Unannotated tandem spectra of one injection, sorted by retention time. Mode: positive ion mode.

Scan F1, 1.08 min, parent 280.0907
over 60%: m/z 280.0921
25 to 60%: m/z 221.0186 104.1075
up to 5%: m/z 86.0970

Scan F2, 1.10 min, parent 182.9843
over 60%: m/z 113.9642
25 to 60%: m/z 141.9588 159.9695
5 to 25%: m/z 131.9746 69.0457
up to 5%: m/z 166.0613 182.9836 98.9847 72.9380 55.9349

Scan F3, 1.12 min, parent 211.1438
over 60%: m/z 211.1443
5 to 25%: m/z 69.0456 70.9385
up to 5%: m/z 70.9351 204.8843 100.9922

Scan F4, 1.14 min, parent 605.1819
over 60%: m/z 605.1836
5 to 25%: m/z 537.1945 559.1691 280.0922 456.0760
up to 5%: m/z 207.2065 104.1072 348.0786 569.1288 361.2102

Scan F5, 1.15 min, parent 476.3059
over 60%: m/z 476.3075
25 to 60%: m/z 459.2800
5 to 25%: m/z 280.0922 184.0742
up to 5%: m/z 104.1077 340.0482 348.0783 133.0864 177.1128 408.0367 460.2776 459.7762 468.0429 126.0173 299.8646 208.7987 250.2660 116.9174 72.0247 209.8661

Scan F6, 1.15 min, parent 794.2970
over 60%: m/z 794.2947
25 to 60%: m/z 537.1951
up to 5%: m/z 776.4315 280.0907 184.0735 361.2099 104.1077

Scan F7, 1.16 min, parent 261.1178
over 60%: m/z 261.1192 105.1108
25 to 60%: m/z 104.1075
5 to 25%: m/z 107.1150 106.1121 193.0838

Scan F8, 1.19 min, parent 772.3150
over 60%: m/z 515.2133
5 to 25%: m/z 772.3116
up to 5%: m/z 258.1094 184.0733

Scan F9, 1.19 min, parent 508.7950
over 60%: m/z 508.7939
5 to 25%: m/z 184.0733
up to 5%: m/z 499.7899 500.2886 492.7884 280.0921 492.2929 460.9848 329.9271 478.7777 491.2809 172.0578 277.7254 297.1218

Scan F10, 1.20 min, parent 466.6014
over 60%: m/z 280.0923
25 to 60%: m/z 184.0735
5 to 25%: m/z 449.1515 457.2884 104.1076
up to 5%: m/z 338.0529 448.2859 185.0770 457.7874 281.0959 69.0453 67.0986 212.2542

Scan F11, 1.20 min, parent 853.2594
over 60%: m/z 853.2522
25 to 60%: m/z 537.1941 596.1570
5 to 25%: m/z 595.1564 794.2932 280.0922
up to 5%: m/z 723.6418 597.1476 538.1968 740.2288 104.1073 346.1989

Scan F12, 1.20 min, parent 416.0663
over 60%: m/z 280.0921
5 to 25%: m/z 184.0735 104.1074 348.0673
up to 5%: m/z 406.7464 370.0618 266.9623 407.2456 185.0765 399.7370 399.2168

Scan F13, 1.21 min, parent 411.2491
over 60%: m/z 411.2451
5 to 25%: m/z 184.0735
up to 5%: m/z 118.0860 185.0754

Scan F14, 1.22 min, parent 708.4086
over 60%: m/z 690.4036 280.0928 184.0732
25 to 60%: m/z 537.1923
5 to 25%: m/z 104.1075 676.3396 276.8191 281.0980 89.9792

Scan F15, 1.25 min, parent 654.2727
over 60%: m/z 537.1953
5 to 25%: m/z 397.1711 526.1982 280.0922
up to 5%: m/z 184.0734 104.1073 636.3107 595.1557

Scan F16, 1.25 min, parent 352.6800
over 60%: m/z 184.0735 352.6786
up to 5%: m/z 185.0765 72.0473 104.1072 72.0436

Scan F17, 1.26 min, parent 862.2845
over 60%: m/z 862.2797
25 to 60%: m/z 605.1826
5 to 25%: m/z 794.2975 713.1752 537.1948 816.2693
up to 5%: m/z 559.1668 280.0938 605.2789 104.1077 844.4846 794.1572 398.2226 341.7087 342.1203 91.9825 179.9370 108.0833 150.1410 72.9056

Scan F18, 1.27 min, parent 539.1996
over 60%: m/z 539.2002
5 to 25%: m/z 280.0920 282.0967 281.0953
up to 5%: m/z 104.1074 105.1107 537.1993 70.9853

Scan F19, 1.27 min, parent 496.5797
over 60%: m/z 280.0924
25 to 60%: m/z 184.0733
5 to 25%: m/z 104.1077 281.0961
up to 5%: m/z 280.1237 376.0136 399.7864 166.0087 157.0480 453.1997

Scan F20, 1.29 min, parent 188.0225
over 60%: m/z 165.0069
5 to 25%: m/z 137.0119 146.9961 183.0174 188.0227 171.1493
up to 5%: m/z 100.0762 72.0816 155.0226 129.0911 71.0174 117.1027

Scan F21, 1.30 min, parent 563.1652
over 60%: m/z 280.0923 545.1809
5 to 25%: m/z 306.0883 104.1076 71.0593 537.1925
up to 5%: m/z 71.0637 281.0968 486.1084

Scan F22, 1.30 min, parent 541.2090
over 60%: m/z 523.1996
5 to 25%: m/z 541.2073 280.0924 537.1959 284.1065
up to 5%: m/z 104.1077 258.1096

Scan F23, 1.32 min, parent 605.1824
over 60%: m/z 605.1810
25 to 60%: m/z 559.1660
5 to 25%: m/z 537.1955 456.0752 280.0927
up to 5%: m/z 207.2075 104.1078 348.0804 500.0959 361.2100 479.0698 480.2186 159.8337 249.7436

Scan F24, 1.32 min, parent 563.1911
over 60%: m/z 563.1922 545.1813
25 to 60%: m/z 280.0922
5 to 25%: m/z 306.0882 104.1076
up to 5%: m/z 537.1973 486.1042 390.8113 281.0963 420.3314 483.5820 76.9074 215.0428

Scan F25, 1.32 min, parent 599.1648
over 60%: m/z 599.1647
5 to 25%: m/z 553.1600 494.0861 71.0470
up to 5%: m/z 104.1078 581.2861 280.0927 184.0737 423.2536 200.9870 227.9252 169.1219

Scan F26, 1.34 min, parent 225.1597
over 60%: m/z 69.0455
5 to 25%: m/z 165.0096
up to 5%: m/z 157.1227 139.1118

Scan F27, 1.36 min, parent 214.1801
over 60%: m/z 214.1808
25 to 60%: m/z 58.0661
5 to 25%: m/z 60.0817 69.0456
up to 5%: m/z 109.1017 70.0489 182.1372 155.1069 70.0426 59.0739 95.0863

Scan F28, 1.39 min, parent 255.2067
over 60%: m/z 69.0456
25 to 60%: m/z 195.1441
5 to 25%: m/z 109.1016 195.1641 127.1101 223.1372
up to 5%: m/z 95.0606

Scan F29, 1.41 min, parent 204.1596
over 60%: m/z 104.0711
25 to 60%: m/z 180.9845
5 to 25%: m/z 162.9739 84.9604
up to 5%: m/z 56.0505 130.1422 187.0968 113.1156 62.0135 86.8672

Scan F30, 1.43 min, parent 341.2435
over 60%: m/z 341.2442
5 to 25%: m/z 184.0736
up to 5%: m/z 309.2182 172.8875 326.1195 69.0459 93.9977

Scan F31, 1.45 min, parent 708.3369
over 60%: m/z 71.0728
25 to 60%: m/z 184.0737 690.3926
5 to 25%: m/z 71.0689 104.1077 210.0991 279.8444 304.1992 168.8152

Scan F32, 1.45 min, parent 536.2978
over 60%: m/z 536.2996
5 to 25%: m/z 184.0733
up to 5%: m/z 519.1382 503.1082 104.1073

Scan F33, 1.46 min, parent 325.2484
over 60%: m/z 325.2490
5 to 25%: m/z 184.0735
up to 5%: m/z 104.1074 185.0766

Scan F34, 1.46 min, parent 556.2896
over 60%: m/z 556.2906
5 to 25%: m/z 184.0736
up to 5%: m/z 104.1073 185.0769 379.8489 383.9395 291.7048 180.1871 95.1208

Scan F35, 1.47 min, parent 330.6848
over 60%: m/z 184.0735
25 to 60%: m/z 330.6840
up to 5%: m/z 100.9353

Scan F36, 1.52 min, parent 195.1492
over 60%: m/z 195.1494
5 to 25%: m/z 89.0604 69.0455
up to 5%: m/z 133.0861 127.1118

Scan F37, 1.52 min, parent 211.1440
over 60%: m/z 211.1443
5 to 25%: m/z 69.0455
up to 5%: m/z 149.0603 85.0407 78.0508 94.9467 51.0427 69.8963 69.9806

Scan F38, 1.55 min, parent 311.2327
over 60%: m/z 311.2332
5 to 25%: m/z 184.0728
up to 5%: m/z 173.0522 124.8633 255.8840 122.9419

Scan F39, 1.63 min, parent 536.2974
over 60%: m/z 536.2989
5 to 25%: m/z 184.0734 519.1377
up to 5%: m/z 520.3010 418.0762 269.2421 104.1076 125.9397 100.0646

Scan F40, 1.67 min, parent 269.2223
over 60%: m/z 269.2232
5 to 25%: m/z 69.0458
up to 5%: m/z 227.1272 66.9083

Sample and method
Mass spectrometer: Q Exactive
Study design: LC-MS/MS data from mouse whole brain lipid extracts and lipid standard mixes were acquired to support FDR-controlled metabolite annotation for imaging mass spectrometry. The runs differ mainly in collision energy and sample type (brain extract vs standard mix).
Preparation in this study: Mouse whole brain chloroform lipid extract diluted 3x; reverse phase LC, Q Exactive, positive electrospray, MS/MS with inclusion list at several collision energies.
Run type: standard
Material: lipid standard mix
Project: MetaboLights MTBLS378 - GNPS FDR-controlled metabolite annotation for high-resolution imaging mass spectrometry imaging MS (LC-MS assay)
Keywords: GNPS Metabolomics MetaboLights
